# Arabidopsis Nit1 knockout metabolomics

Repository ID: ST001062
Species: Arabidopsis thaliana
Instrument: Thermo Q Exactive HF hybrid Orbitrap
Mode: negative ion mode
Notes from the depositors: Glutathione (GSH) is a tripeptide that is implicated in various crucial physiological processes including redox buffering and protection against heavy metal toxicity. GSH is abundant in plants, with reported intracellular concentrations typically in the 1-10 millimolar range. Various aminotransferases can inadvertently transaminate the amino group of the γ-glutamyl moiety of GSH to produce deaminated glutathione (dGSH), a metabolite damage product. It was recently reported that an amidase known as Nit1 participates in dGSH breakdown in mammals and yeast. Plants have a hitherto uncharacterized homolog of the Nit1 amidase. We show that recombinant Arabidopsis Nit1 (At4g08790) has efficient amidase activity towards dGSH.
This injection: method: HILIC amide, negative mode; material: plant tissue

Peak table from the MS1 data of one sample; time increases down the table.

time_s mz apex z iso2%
100 232.764 1.3e6 - -
100 388.045 9.7e5 1 31
100 234.761 8.9e5 - -
100 180.923 8.1e5 - -
100 230.766 7.5e5 - -
100 155.873 7.2e5 - -
100 108.934 4.9e5 - -
100 182.921 4.8e5 - -
100 304.083 4.4e5 1 -
100 157.871 4.2e5 - -
100 214.900 3.0e5 - -
100 236.759 2.8e5 - -
100 182.849 2.8e5 - -
100 100.904 2.7e5 - -
100 110.933 2.7e5 - -
100 175.024 1.7e6 1 -
100 350.088 8.1e5 1 -
100 316.031 7.9e5 1 -
100 115.039 7.0e5 - -
100 98.906 6.8e5 - -
100 223.798 6.0e5 - -
100 244.062 6.0e5 1 -
100 186.113 5.2e5 1 -
100 285.019 4.8e5 1 -
100 221.800 4.6e5 - -
100 127.003 4.4e5 - -
100 340.059 4.2e5 1 30
100 212.902 4.1e5 - -
100 180.852 3.8e5 - -
100 225.796 3.3e5 - -
100 138.859 2.9e5 - -
100 367.079 2.7e5 - -
100 89.940 2.5e5 - -
100 103.039 2.0e6 1 -
100 431.099 2.9e5 1 -
100 73.028 2.5e5 - -
101 84.950 3.5e6 - -
101 159.065 9.0e5 - -
102 61.987 2.5e6 - -
102 91.002 1.7e6 1 -
102 368.081 8.5e5 1 -
102 190.050 2.5e5 - -
102 380.099 2.9e5 1 -
102 223.028 7.1e5 1 5
102 115.920 3.4e5 - -
103 93.045 6.1e5 - -
103 399.076 4.9e5 1 -
103 320.078 3.2e6 1 2
103 260.057 1.8e6 1 -
103 404.039 1.7e6 1 29
103 144.922 5.0e5 - -
103 202.050 4.4e5 1 -
103 276.088 3.6e5 1 -
103 171.011 3.2e5 - -
103 184.040 2.2e5 - -
105 356.055 5.6e5 1 -
105 383.074 5.5e5 1 -
105 71.013 2.0e6 - -
106 103.039 9.3e5 1 -
106 196.025 5.1e5 1 -
106 132.867 6.8e5 - -
107 61.987 3.5e6 - -
107 179.034 2.8e5 1 -
107 323.135 5.8e5 1 -
108 128.034 2.3e6 - -
108 100.932 1.7e6 - -
108 129.018 8.6e5 - -
108 191.001 2.8e5 - -
108 425.103 2.3e5 1 -
108 231.015 4.8e5 1 -
108 203.019 2.3e5 - -
108 551.178 2.3e5 - -
109 223.036 1.7e6 1 -
109 168.990 6.1e5 1 37
109 193.017 6.0e5 1 -
109 171.066 2.8e5 - -
109 110.957 4.2e5 - -
109 90.985 2.6e5 - -
110 142.998 7.3e5 1 -
110 340.090 1.2e6 1 9
110 61.987 3.5e6 - -
110 110.957 5.2e5 - -
110 305.070 3.5e5 1 -
110 127.003 3.4e5 1 -
110 111.008 2.8e5 - -
111 403.044 4.1e5 1 -
111 112.987 3.5e5 - -
111 591.173 3.4e5 1 -
111 413.073 2.8e5 1 -
111 128.958 2.7e5 - -
112 208.985 6.3e5 1 32
112 160.841 4.3e5 - -
112 145.050 3.4e5 - -
112 162.838 4.1e5 - -
112 190.050 3.9e5 1 -
112 150.979 2.6e5 - -
112 166.050 6.5e5 1 -
113 129.018 1.4e6 - -
113 110.975 1.2e6 - -
113 293.088 2.4e5 1 -
114 361.056 7.3e5 1 37
114 183.006 5.9e5 1 39
114 114.985 2.3e5 - -
115 129.018 2.2e6 - -
115 195.033 4.4e5 - -
115 371.084 3.3e6 1 8
115 325.079 1.2e6 1 8
115 134.864 9.2e5 - -
115 187.860 8.1e5 - -
115 189.857 4.9e5 - -
115 147.047 4.2e5 1 -
115 136.862 3.9e5 - -
115 309.119 3.3e5 1 -
116 132.867 1.3e6 - -
116 168.886 3.2e5 - -
117 128.034 2.2e6 - -
117 214.880 2.1e6 1 33
117 301.120 1.2e6 1 -
117 403.086 7.9e5 1 9
117 256.013 5.5e5 - -
117 332.078 3.4e5 1 -
117 324.057 2.9e5 - -
117 385.114 2.4e5 - -
117 177.999 2.8e5 - -
118 91.002 1.8e6 - -
118 132.867 1.0e6 - -
119 364.115 2.5e6 1 -
119 100.932 1.1e6 - -
119 248.922 5.3e5 - -
119 294.047 5.3e5 - -
119 103.919 2.5e5 - -
119 263.016 3.8e6 - -
119 236.005 1.5e6 1 -
119 430.063 8.1e5 1 -
119 444.078 6.7e5 - -
119 371.059 6.5e5 1 -
119 383.073 5.7e5 1 -
119 367.078 5.3e5 1 -
119 165.018 4.7e5 - -
119 134.894 3.7e5 - -
119 402.071 3.3e5 - -
119 191.019 2.9e5 - -
119 852.259 2.7e5 - -
119 221.874 2.6e5 - -
119 223.872 2.4e5 - -
120 254.015 8.8e5 - -
121 101.023 1.3e6 - -
121 385.075 5.9e5 - -
121 463.146 7.6e5 1 -
121 119.034 5.0e5 - -
122 165.040 1.2e6 - -
122 145.050 6.7e5 - -
123 442.093 3.8e6 1 -
123 63.991 3.4e6 - -
123 360.094 4.7e5 - -
123 264.019 3.9e5 - -
123 431.078 3.2e5 - -
123 743.488 2.7e5 - -
123 89.023 2.5e5 - -
124 61.996 3.3e6 - -
124 163.881 2.2e5 - -
124 432.188 2.3e6 1 -
124 362.074 7.0e5 - -
124 369.094 3.3e5 - -
124 155.873 3.2e5 - -
124 325.933 3.1e5 - -
125 151.006 4.6e5 - -
125 374.059 4.3e5 - -
126 61.725 2.7e5 - -
126 62.250 2.2e5 - -
127 408.151 6.2e5 - -
127 201.004 4.0e5 - -
127 164.937 2.3e5 - -
127 286.897 2.3e5 - -
128 322.042 8.1e5 - -
128 239.092 7.5e5 - -
128 415.100 6.6e5 - -
128 61.580 2.9e5 - -
129 430.172 5.4e5 - -
129 87.007 2.4e6 - -
129 264.000 2.6e5 - -
130 431.192 7.0e5 - -
130 262.937 2.6e5 - -
131 346.078 1.2e6 - -
131 282.010 6.5e5 - -
131 62.588 9.2e5 - -
131 340.090 3.2e5 - -
131 815.500 3.1e5 - -
132 89.023 5.7e5 - -
132 242.899 4.0e5 - -
132 161.913 3.3e6 - -
132 248.894 2.7e6 - -
132 84.008 2.6e6 - -
132 383.074 2.5e6 1 -
132 432.188 2.0e6 - -
132 161.884 1.4e6 - -
132 460.132 9.4e5 - -
132 640.153 7.4e5 - -
132 577.157 5.8e5 - -
132 99.008 5.7e5 - -
